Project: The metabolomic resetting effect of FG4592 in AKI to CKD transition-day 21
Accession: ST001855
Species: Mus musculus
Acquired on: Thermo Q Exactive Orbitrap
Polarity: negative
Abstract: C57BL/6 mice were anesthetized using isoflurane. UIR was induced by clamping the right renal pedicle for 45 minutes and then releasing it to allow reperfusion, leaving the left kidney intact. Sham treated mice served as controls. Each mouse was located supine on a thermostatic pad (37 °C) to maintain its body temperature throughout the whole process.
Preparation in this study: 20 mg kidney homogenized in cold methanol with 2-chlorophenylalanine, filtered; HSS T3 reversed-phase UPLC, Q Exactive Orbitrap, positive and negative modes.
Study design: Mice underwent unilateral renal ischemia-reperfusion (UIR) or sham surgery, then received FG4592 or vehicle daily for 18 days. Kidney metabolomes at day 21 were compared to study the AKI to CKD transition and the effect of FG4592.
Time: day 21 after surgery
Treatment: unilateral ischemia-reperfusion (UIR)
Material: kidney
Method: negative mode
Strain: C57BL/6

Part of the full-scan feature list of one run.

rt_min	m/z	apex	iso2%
6.49	255.881	3.7e4	-
6.50	660.239	4.9e4	-
6.50	326.111	4.1e4	-
6.51	334.133	6.0e4	-
6.51	401.182	4.7e4	-
6.52	310.087	6.5e4	-
6.52	947.494	4.6e4	-
6.53	222.077	4.7e4	-
6.53	423.145	3.8e4	-
6.53	208.061	3.4e4	-
6.54	247.028	7.1e4	-
6.55	455.098	5.9e5	5
6.55	227.997	1.9e5	-
6.55	174.986	1.2e5	-
6.55	946.991	3.6e4	-
6.55	407.066	3.3e4	-
6.55	116.070	5.0e5	-
6.56	182.081	9.5e4	-
6.57	109.003	2.1e5	-
6.57	173.994	1.7e5	-
6.57	394.057	1.3e5	-
6.57	367.038	7.5e4	-
6.57	331.061	6.6e4	-
6.57	505.060	6.3e4	-
6.57	134.893	6.2e5	-
6.57	164.071	5.3e5	-
6.57	158.977	5.3e5	-
6.57	200.986	7.2e4	-
6.57	170.832	4.7e4	-
6.57	415.023	3.4e4	-
6.57	231.077	3.3e4	-
6.58	116.070	5.3e5	-
6.58	538.289	5.6e4	-
6.58	153.054	4.1e4	-
6.59	504.119	4.6e4	-
6.60	319.140	1.2e5	-
6.60	467.189	1.1e5	-
6.60	195.113	7.8e4	-
6.62	112.984	5.2e5	-
6.62	143.914	3.2e5	-
6.62	145.086	7.5e4	-
6.62	241.976	6.9e4	-
6.62	175.097	7.0e4	-
6.63	134.893	6.7e5	-
6.63	214.108	1.1e5	-
6.63	361.151	5.2e4	-
6.63	399.166	4.8e4	-
6.63	269.061	4.0e4	-
6.63	444.189	3.6e4	-
6.64	299.071	5.2e4	-
6.65	274.112	3.6e4	-
6.65	134.893	6.0e5	-
6.65	321.095	1.2e5	-
6.65	188.038	6.0e4	-
6.65	384.091	3.7e4	-
6.66	158.977	5.1e5	-
6.67	112.984	5.7e5	-
6.67	91.002	1.9e5	-
6.67	401.157	7.3e4	-
6.68	118.050	2.3e5	-
6.68	184.097	5.1e5	-
6.70	131.081	4.5e4	-
6.70	172.097	7.2e5	-
6.70	163.039	3.0e5	-
6.71	482.128	6.5e4	-
6.72	116.070	5.3e5	-
6.72	135.044	1.9e5	-
6.72	197.048	1.5e5	-
6.72	202.083	1.3e5	-
6.73	124.039	3.6e5	-
6.73	278.107	2.9e5	-
6.73	109.003	2.8e5	-
6.73	358.199	4.3e4	-
6.73	277.958	3.7e4	-
6.74	158.977	5.1e5	-
6.74	340.188	3.4e4	-
6.75	247.028	2.3e5	-
6.75	206.031	5.8e4	-
6.75	248.006	5.0e4	-
6.75	241.039	4.0e4	-
6.76	116.034	2.4e5	-
6.76	228.124	2.0e5	-
6.76	954.470	7.8e4	-
6.76	991.694	4.1e4	-
6.76	226.108	3.8e4	-
6.77	116.070	5.5e5	-
6.77	218.082	2.8e5	-
6.77	200.092	1.2e5	-
6.77	230.997	9.4e4	-
6.77	260.104	7.7e4	-
6.77	838.396	6.8e4	-
6.77	991.494	4.7e4	-
6.77	272.060	3.9e4	-
6.77	295.130	3.5e4	-
6.77	299.089	3.4e4	-
6.77	991.292	3.4e4	-
6.79	158.977	4.9e5	-
6.79	355.967	1.4e5	-
6.79	467.189	1.2e5	-
6.79	260.060	7.4e4	-
